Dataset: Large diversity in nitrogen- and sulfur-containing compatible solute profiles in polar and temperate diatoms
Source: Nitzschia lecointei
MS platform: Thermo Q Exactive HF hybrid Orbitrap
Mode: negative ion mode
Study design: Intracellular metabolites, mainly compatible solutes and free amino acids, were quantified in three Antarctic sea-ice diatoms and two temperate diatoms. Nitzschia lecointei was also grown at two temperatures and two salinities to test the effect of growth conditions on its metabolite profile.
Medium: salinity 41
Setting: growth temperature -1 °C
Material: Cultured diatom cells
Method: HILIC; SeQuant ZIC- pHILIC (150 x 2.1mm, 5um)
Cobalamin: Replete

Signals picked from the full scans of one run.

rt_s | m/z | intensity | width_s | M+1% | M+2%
444 | 60.983 | 1.0e6 | 14 | - | -
446 | 61.001 | 1.3e6 | 20 | - | -
449 | 60.008 | 1.6e6 | 4 | - | -
454 | 61.987 | 3.0e6 | 15 | - | -
455 | 60.992 | 6.3e8 | 512 | 2 | -
458 | 94.980 | 8.6e6 | 313 | - | -
458 | 332.994 | 8.5e5 | 20 | - | -
459 | 311.012 | 3.4e6 | 14 | 8 | 9
459 | 107.035 | 1.4e6 | 4 | - | -
459 | 132.056 | 9.5e5 | 4 | - | -
460 | 60.983 | 1.2e6 | 5 | - | -
463 | 60.008 | 1.9e6 | 57 | - | -
463 | 61.001 | 1.2e6 | 20 | - | -
465 | 428.091 | 3.7e6 | 11 | 14 | 9
465 | 116.071 | 1.7e6 | 7 | - | -
466 | 106.040 | 5.1e6 | 6 | - | -
468 | 60.982 | 9.6e5 | 5 | - | -
470 | 60.983 | 1.2e6 | 15 | - | -
475 | 116.071 | 4.5e6 | 16 | - | -
475 | 178.072 | 3.9e6 | 15 | 7 | -
475 | 91.029 | 7.5e5 | 4 | - | -
479 | 106.040 | 4.7e6 | 15 | - | -
479 | 83.024 | 1.3e6 | 7 | - | -
479 | 60.967 | 8.0e5 | 8 | - | -
480 | 152.048 | 1.1e6 | 17 | 11 | 45
481 | 61.001 | 9.2e5 | 12 | - | -
487 | 134.894 | 2.0e6 | 57 | - | -
487 | 61.001 | 9.6e5 | 19 | - | -
491 | 428.091 | 3.4e6 | 12 | 13 | 8
491 | 60.983 | 8.8e5 | 23 | - | -
492 | 106.040 | 2.7e6 | 6 | - | -
492 | 61.987 | 2.3e6 | 15 | - | -
494 | 311.012 | 1.8e6 | 22 | 9 | -
497 | 332.994 | 9.9e5 | 32 | - | -
498 | 79.956 | 1.1e6 | 25 | - | -
506 | 136.891 | 7.4e5 | 30 | - | -
507 | 106.040 | 3.5e6 | 16 | - | -
507 | 98.966 | 1.3e6 | 26 | - | -
510 | 61.001 | 7.1e5 | 11 | - | -
514 | 98.966 | 1.5e6 | 7 | - | -
515 | 106.040 | 4.1e6 | 7 | - | -
518 | 79.956 | 1.2e6 | 15 | - | -
521 | 92.927 | 7.8e5 | 28 | - | -
524 | 98.966 | 1.6e6 | 4 | - | -
533 | 61.987 | 2.0e6 | 16 | - | -
533 | 79.956 | 1.5e6 | 15 | - | -
535 | 132.056 | 8.5e5 | 20 | - | -
542 | 61.987 | 1.9e6 | 7 | - | -
543 | 136.990 | 1.3e6 | 77 | - | -
544 | 98.966 | 1.9e6 | 22 | - | -
545 | 155.001 | 2.1e8 | 76 | 3 | 5
546 | 156.001 | 1.8e6 | 73 | - | -
546 | 79.956 | 1.8e6 | 15 | - | -
551 | 79.956 | 1.5e6 | 7 | - | -
555 | 92.927 | 9.6e5 | 33 | - | -
559 | 61.987 | 1.9e6 | 10 | - | -
559 | 79.956 | 1.3e6 | 5 | - | -
562 | 212.948 | 1.0e6 | 64 | - | -
565 | 130.888 | 3.3e6 | 27 | - | -
565 | 128.891 | 3.0e6 | 28 | 12 | -
566 | 132.885 | 1.3e6 | 20 | 11 | 19
566 | 94.924 | 1.0e6 | 19 | - | -
567 | 92.927 | 1.5e6 | 25 | - | -
569 | 96.969 | 5.8e6 | 84 | - | -
570 | 114.055 | 4.5e6 | 15 | 6 | -
570 | 61.987 | 2.6e6 | 21 | - | -
570 | 207.979 | 8.7e5 | 15 | 13 | 75
572 | 187.097 | 9.4e5 | 13 | - | -
575 | 70.945 | 1.4e6 | 28 | - | -
575 | 72.942 | 1.3e6 | 34 | - | -
577 | 79.956 | 1.7e6 | 9 | - | -
577 | 70.945 | 1.3e6 | 7 | - | -
577 | 155.017 | 1.0e6 | 8 | - | -
579 | 154.017 | 1.6e8 | 15 | 3 | 1
579 | 167.013 | 4.0e7 | 23 | 3 | 5
581 | 155.001 | 8.2e7 | 4 | - | -
581 | 94.980 | 4.8e6 | 4 | - | -
581 | 156.997 | 3.7e6 | 5 | - | -
581 | 132.867 | 2.2e6 | 4 | - | -
581 | 164.839 | 1.8e6 | 4 | - | -
581 | 134.864 | 1.7e6 | 4 | - | -
581 | 136.990 | 8.9e5 | 4 | - | -
582 | 98.966 | 2.4e6 | 43 | - | -
583 | 79.956 | 1.3e6 | 6 | - | -
583 | 163.024 | 8.4e5 | 17 | - | -
583 | 145.051 | 7.5e5 | 7 | - | -
584 | 106.040 | 6.0e6 | 11 | 5 | -
584 | 107.035 | 1.3e6 | 8 | - | -
584 | 132.056 | 9.7e5 | 8 | - | -
585 | 155.017 | 9.9e5 | 7 | - | -
586 | 309.044 | 4.0e6 | 9 | 7 | 9
586 | 322.039 | 2.7e6 | 9 | 6 | 9
586 | 165.040 | 1.0e6 | 13 | - | -
587 | 129.018 | 8.2e6 | 15 | 5 | -
587 | 191.019 | 3.9e6 | 14 | 7 | -
587 | 85.028 | 8.0e5 | 15 | - | -
588 | 135.029 | 4.1e7 | 10 | 4 | 1
588 | 75.008 | 8.0e5 | 15 | - | -
589 | 60.983 | 7.8e5 | 6 | - | -
591 | 61.987 | 2.4e6 | 10 | - | -
592 | 109.040 | 1.2e6 | 17 | - | -
592 | 80.964 | 7.2e5 | 72 | - | -
593 | 155.001 | 1.6e6 | 4 | - | -
596 | 107.035 | 2.1e6 | 7 | - | -
596 | 132.056 | 1.2e6 | 6 | - | -
596 | 91.029 | 8.0e5 | 18 | - | -
596 | 61.987 | 3.0e6 | 11 | - | -
598 | 60.983 | 1.2e6 | 14 | - | -
599 | 61.001 | 1.0e6 | 11 | - | -
609 | 106.040 | 3.7e6 | 8 | - | -
610 | 245.043 | 7.3e7 | 13 | 7 | 2
610 | 60.967 | 8.0e5 | 10 | - | -
611 | 115.003 | 1.3e6 | 15 | - | -
612 | 61.001 | 1.3e6 | 21 | - | -
615 | 597.154 | 8.0e5 | 9 | 37 | 17
616 | 106.040 | 5.2e6 | 4 | 6 | -
616 | 83.024 | 1.2e6 | 6 | - | -
616 | 463.114 | 1.1e6 | 7 | 17 | -
616 | 195.033 | 9.3e5 | 10 | - | -
617 | 71.013 | 5.8e6 | 13 | 4 | -
617 | 91.029 | 9.6e5 | 27 | - | -
617 | 145.051 | 7.3e5 | 15 | - | -
619 | 124.006 | 7.6e5 | 13 | - | -
620 | 195.051 | 1.4e7 | 13 | 7 | 2
620 | 128.032 | 1.5e6 | 16 | - | -
620 | 60.983 | 1.1e6 | 21 | - | -
621 | 286.189 | 1.2e6 | 18 | 15 | -
623 | 61.001 | 1.0e6 | 5 | - | -
624 | 165.040 | 2.5e6 | 18 | 7 | -
625 | 118.050 | 2.0e6 | 9 | - | -
625 | 107.035 | 1.5e6 | 28 | - | -
625 | 60.967 | 9.5e5 | 11 | - | -
626 | 325.114 | 1.5e6 | 9 | 13 | -
627 | 106.040 | 6.4e6 | 23 | - | -
627 | 109.040 | 1.4e6 | 16 | - | -
627 | 132.056 | 1.1e6 | 28 | - | -
629 | 253.093 | 2.1e7 | 14 | 10 | 2
629 | 60.983 | 1.1e6 | 4 | - | -
629 | 372.152 | 8.4e5 | 12 | 18 | -
631 | 507.194 | 7.5e5 | 8 | 20 | -
634 | 289.070 | 1.2e6 | 13 | 14 | 41
635 | 61.987 | 2.8e6 | 9 | - | -
638 | 175.061 | 4.3e6 | 12 | 9 | -
638 | 234.135 | 3.8e6 | 12 | 13 | -
642 | 61.001 | 1.2e6 | 24 | - | -
642 | 95.979 | 7.2e5 | 31 | - | -
642 | 165.019 | 5.5e6 | 12 | - | -
642 | 61.987 | 2.9e6 | 8 | - | -
642 | 76.969 | 2.2e6 | 29 | - | -
642 | 316.163 | 1.4e6 | 12 | 15 | -
643 | 94.980 | 1.5e7 | 31 | - | -
643 | 106.040 | 4.9e6 | 5 | - | -
643 | 121.028 | 2.1e6 | 12 | - | -
643 | 91.029 | 8.4e5 | 6 | - | -
644 | 60.983 | 9.3e5 | 9 | - | -
644 | 132.056 | 8.8e5 | 5 | - | -
645 | 241.012 | 1.9e6 | 12 | 10 | -
646 | 107.035 | 1.7e6 | 5 | - | -
646 | 154.947 | 1.4e6 | 21 | - | -
648 | 172.957 | 3.0e6 | 18 | - | -
649 | 154.061 | 1.1e6 | 20 | - | -
650 | 61.987 | 3.2e6 | 10 | - | -
650 | 60.967 | 1.1e6 | 8 | - | -
650 | 61.017 | 7.3e5 | 8 | - | -
651 | 106.040 | 5.6e6 | 6 | - | -
651 | 155.058 | 1.6e6 | 19 | - | -
651 | 304.145 | 7.3e5 | 15 | - | -
656 | 60.983 | 1.2e6 | 12 | - | -
660 | 61.987 | 3.3e6 | 5 | - | -
661 | 90.970 | 9.4e5 | 103 | - | -
661 | 145.051 | 8.4e5 | 5 | - | -
661 | 91.029 | 7.2e5 | 5 | - | -
662 | 60.982 | 8.0e5 | 7 | - | -
663 | 88.039 | 1.2e6 | 12 | - | -
664 | 60.983 | 1.1e6 | 15 | - | -
666 | 61.987 | 3.2e6 | 7 | - | -
668 | 131.045 | 3.2e6 | 16 | - | -
669 | 60.967 | 7.2e5 | 5 | - | -
670 | 65.013 | 8.3e5 | 4 | - | -
670 | 61.115 | 7.1e5 | 53 | - | -
672 | 61.987 | 3.4e6 | 10 | - | -
672 | 118.050 | 8.2e5 | 15 | - | -
674 | 313.113 | 7.2e5 | 12 | - | -
674 | 145.061 | 2.2e7 | 14 | 5 | -
674 | 127.050 | 2.1e6 | 13 | - | -
674 | 128.034 | 1.2e6 | 16 | - | -
676 | 241.012 | 9.1e5 | 11 | - | -
678 | 60.983 | 1.3e6 | 7 | - | -
679 | 61.001 | 1.2e6 | 10 | - | -
680 | 188.056 | 1.8e6 | 11 | 11 | -
680 | 60.967 | 7.5e5 | 7 | - | -
682 | 61.987 | 2.9e6 | 6 | - | -
687 | 106.040 | 6.5e6 | 4 | - | -
687 | 83.024 | 1.9e6 | 4 | - | -
692 | 104.034 | 1.9e6 | 8 | - | -
692 | 346.056 | 1.3e6 | 20 | 14 | -
693 | 171.006 | 1.6e7 | 11 | 4 | 1
693 | 318.096 | 1.1e7 | 11 | 10 | 2
693 | 351.041 | 1.5e6 | 20 | - | -
694 | 78.958 | 1.4e6 | 11 | - | -
